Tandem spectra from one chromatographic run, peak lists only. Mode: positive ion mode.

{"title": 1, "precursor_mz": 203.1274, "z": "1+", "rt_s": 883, "MZ": [53.0237,55.9277,59.0451,67.0396,75.8956,105.0703,110.9380,125.8721,133.1008,143.0853,157.1004,161.0954,167.1251,168.0248,175.0755,175.1110,185.0957,200.9188], "rel": [26,26,28,27,26,28,27,30,55,31,82,100,30,33,66,88,73,26]}

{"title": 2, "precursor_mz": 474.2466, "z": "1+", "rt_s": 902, "MZ": [89.8829,101.0594,129.0535,141.8477,151.0739,159.1418,170.7968,211.0961,246.7213,264.1567,318.9310,325.3895,335.9819,338.3666,355.3035,358.2701,361.3699,369.7766], "rel": [4,40,10,6,8,5,4,100,4,15,4,5,7,5,5,5,7,5]}

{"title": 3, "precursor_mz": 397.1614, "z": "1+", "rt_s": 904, "MZ": [72.9938,97.1025,111.1139,112.1110,127.0012,240.8153,338.2623,349.1115,352.3867,397.1599], "rel": [5,5,5,5,4,5,4,5,5,100]}

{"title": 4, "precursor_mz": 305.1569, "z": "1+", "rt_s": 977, "MZ": [69.0689,97.1008,107.0841,140.1216,147.0791,159.0792,173.0939,175.0734,189.1243,193.0490,207.0626,211.9753,213.1250,231.1371,245.1150,287.1628,298.8459,305.1550], "rel": [5,25,4,3,3,3,6,6,5,50,4,3,7,19,4,7,3,100]}

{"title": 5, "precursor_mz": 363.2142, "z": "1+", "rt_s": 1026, "MZ": [79.9675,106.9456,147.1194,192.0927,329.9799,363.2129], "rel": [3,3,3,4,3,100]}

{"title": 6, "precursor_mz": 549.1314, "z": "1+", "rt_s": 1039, "MZ": [97.0022,123.0801,155.1066,183.1016,239.1259,316.2191,421.2190], "rel": [3,100,5,7,23,3,13]}

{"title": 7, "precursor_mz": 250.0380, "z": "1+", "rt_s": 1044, "MZ": [54.0193,60.0339,83.9305,96.8619,161.0953,170.0589,194.1156,205.0965,224.0262,227.0204,227.0399,229.0011,230.8530,235.1319,245.0296,247.0116], "rel": [6,7,6,6,14,8,10,47,13,59,30,100,7,14,7,43]}

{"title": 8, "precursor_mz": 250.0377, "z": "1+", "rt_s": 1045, "MZ": [58.9361,58.9387,76.0724,133.8306,160.0382,160.8093,173.0844,194.1175,205.0965,227.0214,227.0403,229.0008,247.0110], "rel": [14,10,12,13,12,15,13,38,63,47,37,100,54]}

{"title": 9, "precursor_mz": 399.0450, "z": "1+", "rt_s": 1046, "MZ": [57.0801,63.9188,77.9160,118.8905,120.1109,167.0039,223.0112,223.2558,241.0236,353.0376,371.0498,389.0597], "rel": [4,5,5,5,5,16,9,9,26,22,100,13]}

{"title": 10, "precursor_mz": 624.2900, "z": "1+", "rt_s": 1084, "MZ": [110.0960,147.1167,156.1015,416.2548,434.2625,452.2718,490.2893,508.2998,526.3104,624.2842], "rel": [3,3,20,3,9,10,11,38,100,4]}

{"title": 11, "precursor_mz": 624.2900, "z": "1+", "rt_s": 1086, "MZ": [110.0953,138.0905,156.1015,416.2496,434.2619,452.2731,490.2896,508.2997,526.3104,624.2850], "rel": [3,3,20,3,11,12,7,36,100,5]}

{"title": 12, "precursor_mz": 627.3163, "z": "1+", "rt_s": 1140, "MZ": [53.9945,58.0889,74.9991,83.0943,116.8781,125.0957,126.9521,153.9389,202.9115,229.1518,244.2557,277.0619,483.4662,569.2721,583.2897,595.2846,625.4976,627.3165], "rel": [3,3,9,3,3,5,3,3,28,3,3,4,3,17,11,6,3,100]}

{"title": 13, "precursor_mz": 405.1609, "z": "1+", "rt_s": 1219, "MZ": [91.0539,167.0852,222.1015,265.1231,283.1323,313.1223], "rel": [39,100,4,5,23,6]}

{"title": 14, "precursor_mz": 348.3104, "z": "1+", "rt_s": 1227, "MZ": [59.0268,62.9961,63.9686,72.9720,75.8786,100.9757,107.9739,133.9313,135.0796,177.9513,201.0187,249.0247,277.1422,331.7661,333.0272], "rel": [57,61,53,53,61,59,68,57,59,63,57,58,59,67,100]}

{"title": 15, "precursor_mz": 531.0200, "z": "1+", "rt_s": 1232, "MZ": [53.0451,91.0533,149.9854,165.0679,166.0775,170.9624,175.8647,219.1158,246.9933,250.9914,265.1218,283.1339,311.1040,325.7329,367.1672,393.0316,411.3067,445.3680], "rel": [6,13,8,7,77,100,6,8,59,6,7,23,17,7,15,7,15,7]}

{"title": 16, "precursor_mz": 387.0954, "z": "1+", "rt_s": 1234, "MZ": [105.9485,116.9328,126.9523,141.8492,168.1460,179.1615,193.9272,233.0564,266.1671,293.1527,307.1992,330.0227,346.6701,354.0611,384.0005,387.0919], "rel": [7,6,5,6,6,6,6,6,33,11,6,8,7,7,9,100]}

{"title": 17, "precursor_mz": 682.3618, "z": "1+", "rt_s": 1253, "MZ": [74.0809,83.0486,115.0851,147.1165,189.1626,205.1914,239.0446,337.0229,338.0258,393.0851,394.0866,420.2582,469.1169,525.1794,526.1794,581.2413,582.2429,677.0723], "rel": [5,5,10,19,5,5,12,84,9,93,11,5,29,97,20,100,23,5]}

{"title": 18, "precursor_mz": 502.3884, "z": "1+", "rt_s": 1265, "MZ": [57.0695,151.1480,167.1432,195.1377,243.1379,297.1849,299.2003,326.1854,327.1960,353.2469,383.2569,439.3198], "rel": [4,3,3,11,3,3,3,4,8,100,3,71]}

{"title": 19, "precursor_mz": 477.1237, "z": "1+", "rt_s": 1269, "MZ": [109.0641,149.0952,194.1074,198.9935,225.0547,235.0750,263.1434,273.1269,275.1067,276.1136,291.1375,321.1246,363.1732,378.1975,381.1843,393.0291,462.1013,477.1234], "rel": [12,12,10,39,30,15,25,24,16,28,17,12,19,15,46,16,15,100]}

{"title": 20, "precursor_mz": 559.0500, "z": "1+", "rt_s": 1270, "MZ": [91.0537,117.0696,165.0692,179.0851,193.1006,194.1085,198.9934,219.1161,222.1034,237.1275,265.1216,275.0247,283.1320,335.1775,338.1287,339.1376,395.1999,421.0618], "rel": [7,4,11,11,14,46,100,5,8,3,4,40,17,5,8,12,10,6]}

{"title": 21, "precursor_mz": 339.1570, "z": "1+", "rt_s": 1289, "MZ": [142.9384,160.9487], "rel": [100,7]}

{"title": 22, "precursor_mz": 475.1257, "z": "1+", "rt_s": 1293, "MZ": [217.0642,235.0749,249.1265,291.1375,341.0166,377.0539,391.0292,475.1253], "rel": [9,100,4,18,7,4,3,16]}

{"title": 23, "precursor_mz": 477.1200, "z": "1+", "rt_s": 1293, "MZ": [217.0640,235.0748,249.1266,291.1376,340.1451,343.0150,379.0491,393.0297,477.1229], "rel": [9,100,5,18,3,12,4,5,17]}

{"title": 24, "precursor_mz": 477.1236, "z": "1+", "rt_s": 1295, "MZ": [69.0693,149.0950,163.0746,181.0639,198.9929,217.0630,235.0746,236.0784,291.1378,327.0182,332.9934,343.0160,363.1711,381.0652,393.0312,444.0888,462.0987,477.1224], "rel": [3,8,5,5,5,9,100,4,29,7,5,11,7,9,11,9,7,47]}

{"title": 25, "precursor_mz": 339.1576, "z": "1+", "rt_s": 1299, "MZ": [63.9480,102.1353,142.9383,160.9479,324.1502], "rel": [3,3,100,5,5]}

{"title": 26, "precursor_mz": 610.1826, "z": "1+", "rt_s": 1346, "MZ": [73.0464,91.0569,114.0726,149.0444,167.0550,221.0841,225.0419,239.0944,268.9774,281.0508,285.0088,286.9879,299.0610,303.0194,344.9755,355.0688,373.0767,418.9937], "rel": [9,100,10,20,52,18,11,78,32,13,81,17,95,39,28,62,13,41]}

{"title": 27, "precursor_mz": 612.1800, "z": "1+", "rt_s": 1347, "MZ": [91.0569,167.0548,239.0941,240.0961,241.0923,268.9778,270.9751,285.0079,286.0097,287.0080,299.0614,300.0623,301.0590,303.0188,305.0179,355.0694,357.0672,420.9908], "rel": [100,47,50,18,19,18,16,42,16,35,40,20,38,23,20,24,45,31]}

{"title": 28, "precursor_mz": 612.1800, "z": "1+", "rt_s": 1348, "MZ": [91.0570,149.0442,167.0551,239.0945,241.0916,268.9768,270.9743,285.0088,286.0093,287.0095,299.0610,300.0623,301.0580,303.0191,305.0193,355.0684,357.0675,420.9919], "rel": [100,17,42,62,30,18,14,44,17,25,46,22,50,19,14,26,38,29]}

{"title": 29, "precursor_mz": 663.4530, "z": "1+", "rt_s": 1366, "MZ": [327.0768,383.1400,439.2023,495.2648,551.3263], "rel": [5,26,80,100,7]}

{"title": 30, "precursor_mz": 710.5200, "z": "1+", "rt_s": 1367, "MZ": [85.0227,146.1261,245.7535,324.8899,329.1192,382.9998,384.1428,402.2964,439.2009,440.2068,441.2059,495.2625,496.2675,497.2712,514.1362,552.3281,553.3316,576.2910], "rel": [6,6,5,7,5,6,7,5,15,36,30,17,85,100,5,13,23,6]}

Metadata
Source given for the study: environmental samples
Acquired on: Q Exactive
Preparation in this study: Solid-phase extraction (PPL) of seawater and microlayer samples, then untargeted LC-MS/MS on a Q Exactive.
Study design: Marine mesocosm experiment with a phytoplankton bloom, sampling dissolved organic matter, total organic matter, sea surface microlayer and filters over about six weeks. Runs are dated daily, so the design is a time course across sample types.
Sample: material: sea surface microlayer; extract: solid-phase extraction (PPL); setting: seaspray mesocosm
Data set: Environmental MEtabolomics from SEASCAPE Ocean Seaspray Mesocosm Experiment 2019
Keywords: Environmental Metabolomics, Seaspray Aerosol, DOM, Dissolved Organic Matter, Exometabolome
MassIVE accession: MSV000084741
